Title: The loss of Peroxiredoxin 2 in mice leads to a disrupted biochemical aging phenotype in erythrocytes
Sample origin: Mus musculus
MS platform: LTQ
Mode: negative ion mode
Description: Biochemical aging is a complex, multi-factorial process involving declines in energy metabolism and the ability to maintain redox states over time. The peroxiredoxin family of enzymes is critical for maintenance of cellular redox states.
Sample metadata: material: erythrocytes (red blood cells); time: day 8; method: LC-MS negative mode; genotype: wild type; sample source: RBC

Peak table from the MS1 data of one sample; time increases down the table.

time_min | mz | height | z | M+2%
2.50 | 272.1 | 1.6e3 | - | -
2.50 | 320.6 | 1.0e3 | - | -
2.52 | 312.5 | 1.9e3 | - | -
2.53 | 237.1 | 1.3e3 | - | -
2.53 | 194.1 | 1.1e3 | - | -
2.53 | 328.9 | 1.1e3 | - | -
2.54 | 148.2 | 3.0e3 | - | -
2.54 | 216.2 | 1.5e3 | - | -
2.54 | 428.3 | 1.2e3 | - | -
2.56 | 270.2 | 1.7e3 | - | -
2.56 | 330.0 | 9.4e2 | - | -
2.57 | 154.1 | 1.2e3 | - | -
2.58 | 272.8 | 1.1e3 | - | -
2.60 | 178.2 | 1.5e3 | - | -
2.60 | 333.7 | 1.2e3 | - | -
2.60 | 521.1 | 1.0e3 | - | -
2.62 | 170.2 | 2.2e3 | - | -
2.62 | 240.1 | 1.5e3 | - | -
2.62 | 222.3 | 1.2e3 | - | -
2.64 | 389.2 | 3.5e3 | 1 | -
2.64 | 156.2 | 1.6e3 | - | -
2.65 | 389.0 | 2.1e3 | 1 | -
2.65 | 424.1 | 1.7e3 | - | -
2.66 | 194.2 | 2.0e3 | - | -
2.66 | 418.2 | 1.3e3 | - | -
2.66 | 312.9 | 1.4e3 | - | -
2.66 | 439.2 | 1.2e3 | - | -
2.66 | 176.2 | 1.2e3 | - | -
2.66 | 280.5 | 1.1e3 | - | -
2.67 | 286.8 | 3.0e3 | 1 | -
2.67 | 225.1 | 2.6e3 | - | -
2.67 | 316.7 | 1.8e3 | - | -
2.67 | 300.8 | 1.6e3 | - | -
2.68 | 440.5 | 1.0e3 | - | -
2.69 | 267.0 | 1.7e3 | 1 | -
2.69 | 329.1 | 1.4e3 | - | -
2.69 | 372.7 | 1.3e3 | - | -
2.69 | 338.5 | 1.2e3 | - | -
2.69 | 285.3 | 9.6e2 | - | -
2.69 | 471.3 | 3.4e3 | 1 | -
2.69 | 434.9 | 1.0e3 | - | -
2.69 | 314.7 | 9.9e2 | - | -
2.70 | 417.2 | 1.4e3 | - | -
2.70 | 237.0 | 1.3e3 | - | -
2.70 | 418.4 | 1.0e3 | - | -
2.71 | 243.1 | 2.0e3 | - | -
2.71 | 275.0 | 1.1e3 | - | -
2.72 | 187.1 | 5.4e3 | - | -
2.72 | 144.3 | 3.7e3 | - | -
2.72 | 259.6 | 1.0e3 | - | -
2.73 | 367.2 | 1.0e3 | - | -
2.74 | 460.1 | 1.9e3 | - | -
2.74 | 206.1 | 1.3e3 | - | -
2.75 | 366.4 | 9.7e2 | - | -
2.75 | 239.1 | 2.0e3 | - | -
2.75 | 417.9 | 1.3e3 | - | -
2.75 | 265.0 | 1.0e3 | - | -
2.75 | 204.1 | 9.8e2 | - | -
2.76 | 238.1 | 3.2e3 | - | -
2.76 | 242.5 | 1.5e3 | - | -
2.76 | 502.3 | 1.1e3 | - | -
2.77 | 203.0 | 3.4e3 | - | -
2.77 | 312.5 | 1.9e3 | - | -
2.77 | 316.5 | 1.8e3 | - | -
2.77 | 328.8 | 1.5e3 | - | -
2.78 | 250.7 | 3.7e3 | - | -
2.78 | 252.6 | 9.9e2 | - | -
2.79 | 178.1 | 1.1e4 | - | -
2.79 | 177.1 | 4.4e3 | - | -
2.79 | 301.1 | 1.1e3 | - | -
2.79 | 468.7 | 1.1e3 | - | -
2.80 | 228.2 | 2.7e3 | - | -
2.80 | 192.2 | 1.6e3 | - | -
2.80 | 326.5 | 9.5e2 | - | -
2.81 | 191.1 | 3.0e3 | - | -
2.82 | 334.6 | 2.3e3 | - | -
2.82 | 328.4 | 1.2e3 | - | -
2.82 | 413.2 | 5.2e3 | 1 | 9
2.82 | 515.4 | 4.3e3 | 1 | -
2.82 | 434.6 | 1.4e3 | - | -
2.82 | 338.4 | 1.1e3 | - | -
2.83 | 228.8 | 7.9e3 | - | -
2.83 | 412.2 | 1.2e3 | - | -
2.83 | 350.5 | 1.1e3 | - | -
2.84 | 558.8 | 4.4e3 | 1 | 28
2.84 | 435.4 | 1.6e3 | - | -
2.84 | 365.4 | 9.5e2 | - | -
2.84 | 258.3 | 9.5e2 | - | -
2.85 | 244.3 | 1.5e3 | - | -
2.85 | 266.8 | 1.0e3 | - | -
2.85 | 295.2 | 9.7e2 | - | -
2.88 | 574.1 | 1.8e3 | - | -
2.89 | 272.1 | 2.4e3 | - | -
2.89 | 320.6 | 2.0e3 | - | -
2.89 | 468.8 | 1.8e3 | - | -
2.89 | 204.1 | 9.7e2 | - | -
2.89 | 270.2 | 4.9e3 | - | -
2.89 | 284.2 | 4.8e3 | 1 | -
2.89 | 278.2 | 2.3e3 | - | -
2.89 | 216.2 | 2.1e3 | - | -
2.89 | 271.1 | 1.8e3 | - | -
2.89 | 823.0 | 1.6e3 | 1 | -
2.89 | 331.5 | 1.5e3 | - | -
2.89 | 655.7 | 1.2e3 | - | -
2.89 | 657.7 | 1.1e3 | - | -
2.89 | 436.8 | 1.1e3 | - | -
2.89 | 439.0 | 1.0e3 | - | -
2.89 | 824.9 | 9.5e2 | - | -
2.90 | 281.9 | 1.3e4 | - | -
2.90 | 419.1 | 1.1e4 | 1 | -
2.90 | 421.1 | 9.0e3 | 1 | 27
2.90 | 223.1 | 4.5e3 | 1 | -
2.90 | 440.5 | 2.6e3 | - | -
2.90 | 257.3 | 2.6e3 | - | -
2.90 | 495.1 | 2.1e3 | - | -
2.90 | 306.1 | 1.5e3 | - | -
2.90 | 315.5 | 1.5e3 | - | -
2.90 | 321.6 | 1.4e3 | - | -
2.90 | 372.9 | 1.2e3 | - | -
2.90 | 470.3 | 1.1e3 | - | -
2.90 | 222.2 | 1.1e3 | - | -
2.91 | 396.1 | 1.1e4 | - | -
2.91 | 236.0 | 1.0e4 | 1 | 24
2.91 | 262.5 | 3.6e3 | - | -
2.91 | 228.3 | 2.5e3 | - | -
2.91 | 140.3 | 2.0e3 | - | -
2.91 | 440.2 | 1.2e3 | - | -
2.91 | 842.5 | 1.2e3 | - | -
2.91 | 644.0 | 1.2e3 | - | -
2.91 | 641.8 | 1.7e3 | - | -
2.91 | 385.1 | 9.5e2 | - | -
2.92 | 144.4 | 3.7e3 | - | -
2.92 | 639.9 | 3.1e3 | - | -
2.92 | 862.7 | 1.0e3 | - | -
2.92 | 321.8 | 9.8e2 | - | -
2.93 | 502.6 | 1.8e3 | - | -
2.94 | 178.1 | 8.2e3 | - | -
2.94 | 413.2 | 3.6e3 | 1 | 19
2.94 | 204.1 | 2.2e3 | - | -
2.94 | 210.1 | 1.0e3 | - | -
2.94 | 504.3 | 9.6e2 | - | -
2.94 | 365.7 | 2.1e3 | - | -
2.94 | 191.1 | 2.0e3 | - | -
2.94 | 412.5 | 1.4e3 | - | -
2.95 | 241.1 | 3.6e3 | - | -
2.95 | 559.4 | 2.8e3 | - | -
2.95 | 144.2 | 2.7e3 | - | -
2.95 | 412.2 | 1.1e3 | - | -
2.96 | 314.4 | 1.2e3 | - | -
2.96 | 291.2 | 1.1e3 | 1 | -
2.96 | 267.4 | 1.0e3 | - | -
2.99 | 242.3 | 1.7e3 | - | -
2.99 | 328.3 | 1.4e3 | - | -
3.00 | 202.2 | 2.7e3 | - | -
3.00 | 228.8 | 7.8e3 | - | -
3.00 | 189.2 | 3.1e3 | - | -
3.01 | 295.2 | 1.5e3 | - | -
3.01 | 418.3 | 1.3e3 | - | -
3.02 | 316.5 | 1.6e3 | - | -
3.04 | 268.1 | 2.0e3 | - | -
3.04 | 330.5 | 1.5e3 | - | -
3.04 | 266.8 | 1.5e3 | - | -
3.04 | 372.5 | 1.2e3 | - | -
3.04 | 332.8 | 9.5e2 | - | -
3.04 | 272.3 | 1.2e3 | - | -
3.04 | 264.6 | 1.1e3 | - | -
3.05 | 120.4 | 3.5e3 | - | -
3.05 | 373.3 | 1.3e3 | - | -
3.05 | 418.9 | 1.0e3 | - | -
3.06 | 603.4 | 1.6e3 | - | -
3.06 | 333.8 | 1.4e3 | - | -
3.06 | 604.4 | 1.3e3 | - | -
3.06 | 450.0 | 1.1e3 | - | -
3.06 | 556.0 | 1.1e3 | 1 | -
3.06 | 433.6 | 1.1e3 | - | -
3.07 | 312.6 | 2.5e3 | - | -
3.07 | 412.8 | 1.1e3 | - | -
3.08 | 202.2 | 2.2e3 | - | -
3.08 | 334.7 | 2.0e3 | - | -
3.09 | 250.8 | 4.0e3 | - | -
3.09 | 217.1 | 1.6e3 | - | -
3.09 | 160.2 | 1.6e3 | - | -
3.09 | 356.7 | 1.6e3 | - | -
3.09 | 156.2 | 1.6e3 | - | -
3.09 | 440.4 | 1.3e3 | - | -
3.10 | 228.2 | 7.9e3 | - | -
3.10 | 220.2 | 1.3e3 | - | -
3.10 | 462.2 | 5.0e3 | - | -
3.11 | 409.3 | 1.4e3 | - | -
3.11 | 385.1 | 1.2e3 | 1 | -
3.11 | 313.2 | 1.1e3 | - | -
3.12 | 411.7 | 1.5e3 | - | -
3.12 | 339.9 | 1.3e3 | - | -
3.13 | 302.9 | 5.4e3 | - | -
3.13 | 311.2 | 3.2e3 | - | -
3.13 | 327.1 | 2.8e3 | - | -
3.13 | 775.7 | 1.6e3 | - | -
3.13 | 777.7 | 1.5e3 | - | -
3.13 | 304.9 | 8.9e3 | - | -
3.13 | 509.0 | 8.2e3 | 1 | -
3.13 | 287.7 | 7.6e3 | - | -
3.13 | 325.8 | 6.2e3 | - | -
3.13 | 289.8 | 5.9e3 | 1 | -
3.13 | 511.0 | 5.2e3 | 1 | 8
3.13 | 507.0 | 4.7e3 | 1 | -
3.13 | 280.1 | 3.5e3 | - | -
3.13 | 302.2 | 3.2e3 | - | -
3.13 | 289.1 | 1.8e3 | - | -
3.13 | 299.3 | 1.4e3 | - | -
3.13 | 771.8 | 1.3e3 | - | -
3.14 | 327.9 | 5.3e3 | 1 | 17
3.14 | 773.6 | 3.0e3 | - | -
3.14 | 176.2 | 1.6e3 | - | -
3.14 | 301.0 | 1.4e3 | - | -
3.14 | 409.7 | 1.3e3 | - | -
3.15 | 594.2 | 1.2e3 | - | -
3.16 | 647.3 | 2.4e3 | 1 | -
3.16 | 259.0 | 1.2e3 | - | -
3.16 | 462.1 | 1.2e4 | 1 | 18
3.17 | 385.2 | 2.8e3 | 1 | 21
3.17 | 207.0 | 2.6e3 | - | -
3.17 | 192.2 | 2.2e3 | - | -
3.18 | 494.0 | 1.4e3 | - | -
3.18 | 268.2 | 1.3e3 | - | -
3.18 | 333.3 | 1.0e3 | - | -
3.19 | 160.1 | 1.2e3 | - | -
3.19 | 555.5 | 1.0e3 | 1 | -
3.19 | 225.1 | 1.5e3 | - | -
3.19 | 267.2 | 9.7e2 | - | -
3.19 | 296.3 | 9.6e2 | - | -
3.20 | 418.4 | 1.8e3 | - | -
3.20 | 280.5 | 1.4e3 | - | -
3.20 | 357.6 | 1.2e3 | - | -
3.20 | 460.5 | 1.1e3 | - | -
3.20 | 501.7 | 1.1e3 | - | -
3.21 | 237.1 | 1.1e3 | - | -
3.22 | 462.2 | 8.8e3 | 1 | 15
3.22 | 314.4 | 1.0e3 | - | -
3.23 | 484.4 | 1.5e3 | - | -
3.23 | 439.4 | 9.8e2 | - | -
3.23 | 228.2 | 2.6e3 | - | -
3.23 | 205.1 | 2.2e3 | - | -
3.23 | 376.1 | 1.5e3 | - | -
3.23 | 433.8 | 1.2e3 | 1 | -
3.24 | 222.2 | 1.1e3 | - | -
3.24 | 365.2 | 1.0e3 | - | -
3.25 | 417.3 | 1.0e3 | - | -
3.25 | 437.7 | 1.0e3 | - | -
3.26 | 286.6 | 1.6e3 | - | -
3.26 | 343.8 | 1.1e3 | - | -
3.26 | 196.1 | 1.4e3 | - | -
3.26 | 384.8 | 9.7e2 | - | -
3.27 | 312.5 | 3.2e3 | - | -
3.27 | 273.0 | 1.0e3 | - | -
3.27 | 265.2 | 9.5e2 | - | -
3.28 | 197.1 | 4.7e3 | - | -
3.28 | 290.7 | 1.4e3 | - | -
3.28 | 292.2 | 1.4e3 | - | -
3.28 | 579.8 | 1.3e3 | - | -
3.29 | 202.3 | 2.6e3 | - | -
3.29 | 156.2 | 1.6e3 | - | -
3.29 | 418.2 | 1.3e3 | - | -
3.29 | 246.7 | 1.3e3 | - | -
3.29 | 555.3 | 1.2e3 | - | -
3.30 | 240.1 | 3.3e3 | - | -
3.30 | 350.3 | 1.6e3 | - | -
3.30 | 539.9 | 1.2e3 | - | -
3.30 | 252.4 | 1.0e3 | - | -
3.31 | 364.3 | 1.8e3 | - | -
3.31 | 226.3 | 1.3e3 | - | -
3.31 | 314.4 | 1.2e3 | - | -
3.32 | 434.6 | 1.4e3 | - | -
3.32 | 518.9 | 1.1e3 | - | -
3.32 | 414.8 | 9.9e2 | - | -
3.33 | 373.5 | 1.6e3 | - | -
3.33 | 735.5 | 1.5e3 | - | -
3.33 | 524.2 | 1.0e3 | - | -
3.33 | 327.9 | 9.9e2 | - | -
3.33 | 472.0 | 9.5e2 | - | -
3.33 | 410.7 | 1.4e3 | - | -
3.33 | 363.2 | 1.1e3 | - | -
3.34 | 243.0 | 5.0e3 | - | -
3.34 | 296.6 | 1.4e3 | - | -
3.34 | 268.6 | 1.2e3 | - | -
3.34 | 416.8 | 1.1e3 | - | -
3.34 | 492.5 | 1.0e3 | - | -
3.34 | 266.3 | 1.0e3 | - | -
3.34 | 304.7 | 9.9e2 | - | -
3.34 | 519.9 | 9.5e2 | - | -
3.35 | 320.6 | 1.9e3 | - | -
3.35 | 267.3 | 1.5e3 | - | -
3.35 | 338.1 | 1.1e3 | - | -
3.36 | 396.3 | 1.6e3 | - | -
3.36 | 224.2 | 9.5e2 | - | -
3.36 | 518.2 | 1.4e3 | 1 | -
3.37 | 208.1 | 4.7e3 | - | -
3.37 | 434.3 | 1.3e3 | - | -
3.37 | 439.8 | 1.1e3 | - | -
3.37 | 488.4 | 1.0e3 | - | -
3.38 | 252.0 | 1.1e4 | - | -
3.38 | 330.6 | 2.5e3 | 1 | -
3.38 | 335.7 | 1.6e3 | - | -
3.38 | 301.1 | 1.5e3 | - | -
3.39 | 286.5 | 1.8e3 | - | -
3.39 | 502.3 | 1.4e3 | - | -
3.39 | 280.4 | 1.4e3 | - | -
3.39 | 541.0 | 9.5e2 | - | -
3.39 | 142.2 | 3.2e3 | - | -
3.39 | 209.1 | 1.5e3 | - | -
3.39 | 272.8 | 1.1e3 | - | -
3.39 | 258.7 | 1.0e3 | - | -
3.40 | 311.3 | 2.1e3 | - | -
3.40 | 430.2 | 1.7e3 | - | -
3.40 | 206.3 | 1.5e3 | - | -
3.40 | 779.6 | 1.1e3 | 1 | -
3.40 | 471.7 | 1.1e3 | - | -
3.41 | 288.8 | 9.9e2 | - | -
3.41 | 396.8 | 9.6e2 | - | -
3.42 | 208.1 | 4.6e3 | - | -
3.42 | 310.2 | 1.5e3 | - | -
3.42 | 174.2 | 1.5e3 | - | -
3.42 | 120.4 | 2.5e3 | - | -
3.42 | 313.2 | 2.5e3 | - | -
3.42 | 372.1 | 1.0e3 | - | -
3.43 | 339.0 | 1.2e3 | - | -
3.43 | 435.4 | 9.5e2 | - | -
3.44 | 226.1 | 1.5e3 | - | -
3.44 | 326.3 | 9.5e2 | - | -
3.45 | 370.3 | 1.2e3 | - | -
3.45 | 375.7 | 9.5e2 | - | -
3.45 | 432.2 | 6.1e3 | 1 | 18
3.45 | 224.2 | 1.8e3 | - | -
3.45 | 525.9 | 1.1e3 | - | -
3.46 | 240.2 | 1.3e3 | - | -
3.46 | 456.7 | 1.3e3 | - | -
3.46 | 324.8 | 1.2e3 | - | -
3.46 | 462.6 | 1.1e3 | - | -
3.46 | 342.9 | 9.6e2 | - | -
3.47 | 396.1 | 1.5e3 | - | -
3.47 | 478.4 | 1.3e3 | - | -
3.47 | 328.9 | 1.2e3 | - | -
3.47 | 218.2 | 9.9e2 | - | -
3.48 | 192.1 | 1.1e3 | - | -
3.49 | 154.1 | 1.9e3 | - | -
3.49 | 257.2 | 1.3e3 | - | -
3.49 | 266.3 | 1.2e3 | - | -
3.49 | 443.8 | 1.1e3 | - | -
3.49 | 164.1 | 7.8e3 | - | -
3.49 | 194.2 | 1.8e3 | - | -
3.49 | 328.2 | 1.4e3 | - | -
3.49 | 476.7 | 1.0e3 | 1 | -
3.50 | 149.1 | 1.0e4 | - | -
3.50 | 456.2 | 2.0e3 | 1 | -
3.50 | 512.1 | 1.3e3 | - | -
3.51 | 237.1 | 1.3e3 | - | -
3.51 | 314.4 | 1.2e3 | - | -
3.52 | 432.6 | 1.3e3 | - | -
3.52 | 392.0 | 1.2e3 | - | -
3.52 | 525.6 | 1.1e3 | - | -
3.52 | 373.3 | 1.2e3 | - | -
3.52 | 259.1 | 1.1e3 | - | -
3.52 | 539.8 | 1.1e3 | - | -
3.53 | 315.2 | 1.7e3 | - | -
3.53 | 329.7 | 1.1e3 | - | -
3.53 | 448.9 | 9.6e2 | - | -
3.53 | 352.8 | 9.5e2 | - | -
3.54 | 492.5 | 1.2e3 | - | -
3.54 | 294.2 | 1.1e3 | - | -
3.55 | 280.4 | 1.3e3 | - | -
3.55 | 506.2 | 9.8e2 | - | -
3.55 | 417.8 | 2.3e3 | - | -
3.55 | 170.2 | 1.9e3 | - | -
3.55 | 629.0 | 1.2e3 | - | -
3.56 | 418.5 | 2.3e3 | - | -
3.56 | 265.1 | 9.7e2 | - | -
3.56 | 204.2 | 9.7e2 | - | -
3.56 | 393.1 | 9.6e2 | - | -
3.57 | 202.3 | 2.8e3 | - | -
3.57 | 328.0 | 1.4e3 | - | -
3.57 | 600.7 | 1.0e3 | 1 | -
3.57 | 534.8 | 9.8e2 | - | -
3.57 | 623.8 | 9.7e2 | - | -
3.58 | 312.2 | 1.7e3 | - | -
3.58 | 350.1 | 1.3e3 | - | -
3.58 | 394.6 | 1.1e3 | - | -
3.58 | 491.5 | 1.0e3 | - | -
3.58 | 559.7 | 9.6e2 | - | -
3.59 | 363.2 | 1.4e3 | - | -
3.59 | 518.4 | 1.0e3 | - | -
3.59 | 524.0 | 1.0e3 | - | -
3.59 | 493.5 | 1.0e3 | - | -
3.60 | 221.1 | 4.0e3 | - | -
3.60 | 460.4 | 9.9e2 | - | -
3.60 | 474.9 | 9.7e2 | - | -
3.61 | 328.5 | 2.3e3 | - | -
3.61 | 429.7 | 1.5e3 | - | -
3.61 | 500.5 | 1.1e3 | - | -
3.61 | 326.1 | 1.1e3 | - | -
3.61 | 268.2 | 1.0e3 | - | -
3.61 | 451.4 | 9.6e2 | - | -
